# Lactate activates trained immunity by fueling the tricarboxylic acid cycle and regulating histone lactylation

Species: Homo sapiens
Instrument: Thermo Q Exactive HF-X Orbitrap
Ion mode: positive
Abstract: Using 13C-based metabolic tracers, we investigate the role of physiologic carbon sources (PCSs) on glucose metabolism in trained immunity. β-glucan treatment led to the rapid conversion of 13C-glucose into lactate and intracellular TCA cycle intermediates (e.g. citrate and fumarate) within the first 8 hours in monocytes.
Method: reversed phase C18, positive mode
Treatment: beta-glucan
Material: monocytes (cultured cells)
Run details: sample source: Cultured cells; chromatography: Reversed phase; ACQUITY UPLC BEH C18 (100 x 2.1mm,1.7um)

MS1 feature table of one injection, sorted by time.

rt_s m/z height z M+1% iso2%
429 438.2846 3.3e4 1 31 -
429 606.3036 1.9e4 - - -
430 624.0810 1.3e4 - - -
430 647.1487 1.2e4 - - -
430 535.0386 9.1e3 - - -
431 514.2832 1.2e5 1 30 -
431 560.2624 7.7e4 1 25 -
431 569.2099 7.1e4 - - -
431 554.2447 6.3e4 1 25 -
431 570.2174 5.8e4 1 28 107
431 452.3115 4.1e4 1 25 -
431 641.8184 2.8e4 - - -
431 550.8452 2.7e4 2 49 -
431 574.2136 2.6e4 1 29 -
431 449.2754 2.2e4 1 28 -
431 470.1953 2.0e4 1 26 -
431 648.3500 2.0e4 - - -
431 558.2469 1.8e4 1 28 -
431 569.2211 1.6e4 - - -
431 647.3502 1.4e4 - - -
431 534.7877 1.4e4 2 51 -
431 440.3001 9.3e3 - - -
431 561.8355 9.1e3 - - -
432 531.3099 3.8e4 1 35 -
432 418.2371 3.6e4 - - -
432 648.0737 1.6e4 - - -
432 624.3324 1.4e4 - - -
432 478.2622 9.6e3 - - -
433 620.3204 1.2e5 1 27 -
434 395.2401 4.7e4 1 22 -
434 536.2651 3.4e4 1 32 -
434 459.2854 1.3e4 - - -
434 449.2391 1.3e4 - - -
434 647.8230 1.1e4 2 91 -
434 496.2726 1.3e5 1 28 4
434 552.2936 4.0e4 1 33 -
434 404.1356 2.3e4 - - -
434 623.8300 2.0e4 - - -
434 542.2530 1.9e4 1 28 -
434 442.2101 1.6e4 2 37 -
434 542.2879 1.5e4 - - -
435 623.5794 1.4e4 - - -
435 464.2828 1.0e4 - - -
436 500.2406 3.5e4 1 30 -
436 440.3478 1.4e4 - - -
436 444.3315 1.1e4 - - -
436 477.3660 1.0e4 - - -
437 489.3209 3.2e4 1 29 -
437 487.3052 2.4e4 1 30 -
437 506.3476 1.4e4 1 41 -
437 509.2871 1.3e4 - - -
437 504.3316 1.1e4 - - -
437 512.2972 9.2e3 - - -
438 648.0194 1.1e4 - - -
438 410.2533 7.0e4 1 26 -
438 590.3085 6.6e4 1 36 -
438 612.2916 2.1e4 1 33 -
438 548.2622 1.9e4 1 33 -
438 516.2357 1.5e4 1 36 -
438 524.2426 1.3e4 - - -
438 511.2552 1.2e4 - - -
438 425.1618 1.2e4 - - -
438 431.1828 1.1e4 - - -
438 495.2605 1.0e4 - - -
439 594.3401 1.3e5 1 29 -
439 556.3029 4.7e4 1 28 -
439 463.2548 4.2e4 1 30 20
439 608.3194 3.0e4 1 32 -
439 578.3092 2.4e4 - - -
439 648.8807 2.1e4 2 81 -
439 530.2863 2.0e4 1 36 -
439 485.2370 1.6e4 - - -
439 416.3002 1.4e4 - - -
439 409.1981 1.3e4 - - -
439 582.3110 1.2e4 - - -
439 427.1620 9.2e3 - - -
440 508.0616 3.5e4 - - -
440 437.2506 1.2e4 - - -
441 598.2752 5.7e4 1 27 -
441 591.5693 3.1e4 2 65 -
441 514.2564 2.8e4 1 27 -
441 591.8199 2.7e4 - - -
441 579.3016 1.9e4 - - -
441 568.3242 1.4e4 1 35 -
441 456.3316 1.3e4 - - -
441 510.0584 1.2e4 - - -
441 462.2076 1.0e4 - - -
442 584.3555 1.2e5 1 28 6
442 634.3345 1.1e5 1 35 -
442 606.3378 4.1e4 1 32 -
442 477.6613 3.2e4 2 46 -
442 489.3186 3.1e4 - - -
442 419.3012 2.9e4 - - -
442 528.2720 2.0e4 - - -
442 445.2190 1.9e4 1 24 -
442 399.1774 1.9e4 1 29 -
442 550.3142 1.7e4 - - -
442 480.1833 1.7e4 - - -
442 429.1880 1.6e4 1 29 -
442 531.9370 1.6e4 - - -
442 444.2964 1.5e4 - - -
442 640.2899 1.4e4 1 29 -
442 532.6047 1.3e4 - - -
442 406.2260 1.1e4 - - -
442 442.3371 1.0e4 - - -
442 413.2182 9.8e3 - - -
442 614.2699 9.1e3 - - -
443 615.1792 1.2e5 1 35 8
443 580.3032 1.0e5 - - -
443 575.2807 7.9e4 - - -
443 592.2883 6.0e4 1 29 -
443 456.2813 5.1e4 - - -
443 538.2567 5.1e4 1 27 -
443 596.2595 4.6e4 1 29 -
443 466.1974 4.4e4 1 29 -
443 465.1893 3.0e4 - - -
443 395.1824 3.0e4 1 23 -
443 483.2852 2.3e4 1 36 -
443 467.2764 2.2e4 - - -
443 542.3088 2.0e4 1 31 -
443 392.2428 1.7e4 - - -
443 647.6849 1.4e4 - - -
443 633.2665 1.4e4 - - -
443 570.2458 1.2e4 - - -
443 431.2649 1.2e4 - - -
443 596.3572 1.2e4 1 33 -
443 405.2492 1.1e4 - - -
443 451.1855 1.0e4 - - -
443 433.1748 9.5e3 - - -
445 582.2801 7.0e4 1 30 6
445 470.3089 1.3e4 - - -
446 518.2514 7.9e4 1 28 -
446 540.2339 1.6e4 1 31 -
446 490.3525 1.5e4 - - -
446 534.2824 1.4e4 - - -
446 473.3258 1.8e4 1 30 -
446 450.2693 1.3e4 - - -
446 495.3080 1.3e4 - - -
447 628.5865 1.3e4 - - -
448 469.2419 6.7e4 1 22 -
448 435.2350 3.1e4 - - -
448 403.2334 1.2e4 - - -
448 592.3242 1.6e5 1 34 -
448 474.2750 1.5e4 - - -
448 404.3001 1.4e4 - - -
448 648.3135 1.2e4 1 41 -
448 466.2255 1.2e4 - - -
448 392.2275 1.2e4 - - -
448 628.3360 9.4e3 2 124 -
449 504.2374 9.2e4 1 25 -
449 536.2985 6.4e4 1 27 -
449 620.3562 4.6e4 - - -
449 550.2778 4.5e4 1 32 -
449 644.3204 3.6e4 1 34 -
449 429.2244 2.7e4 - - -
449 562.3144 9.3e3 1 35 -
449 466.2896 9.1e3 - - -
449 597.3015 9.1e3 - - -
449 528.2721 4.9e4 1 37 -
449 405.2244 2.6e4 - - -
449 426.1701 1.8e4 1 44 -
449 550.2543 1.7e4 1 33 -
449 642.3383 1.7e4 1 37 -
449 428.3002 1.6e4 - - -
449 446.2756 1.5e4 1 42 -
449 614.3645 1.4e4 - - -
449 438.2069 1.2e4 1 46 -
449 476.2408 1.1e4 1 42 -
449 414.2845 1.1e4 - - -
449 427.2085 1.1e4 - - -
449 526.3306 1.1e4 - - -
450 588.2931 1.1e4 1 34 -
451 486.2250 2.2e4 1 29 -
452 425.1203 1.1e5 1 25 -
452 425.2506 6.1e4 1 18 -
452 465.2898 3.1e4 - - -
452 465.3100 2.6e4 1 28 -
452 445.2050 8.5e4 2 45 -
452 465.2749 2.4e4 1 35 -
452 588.3065 1.4e4 1 36 -
452 480.6666 9.8e3 - - -
453 397.1981 1.1e5 1 24 -
453 556.2665 6.8e4 - - -
453 620.2955 2.7e4 - - -
453 569.3655 2.6e4 1 33 -
453 456.3317 2.5e4 1 28 -
453 621.3589 1.8e4 - - -
453 420.2740 1.6e4 1 24 -
453 485.2371 1.3e4 - - -
453 406.2560 1.1e4 - - -
453 551.6594 1.1e4 3 82 -
454 419.2401 4.7e4 1 28 -
454 431.2401 4.2e4 - - -
454 642.3048 2.2e4 1 36 -
454 400.3053 1.3e4 - - -
454 430.3159 1.3e4 - - -
454 442.2103 1.2e4 2 56 -
454 569.6317 1.2e4 3 57 -
454 570.2990 1.1e4 3 56 -
454 454.2102 2.4e4 2 60 -
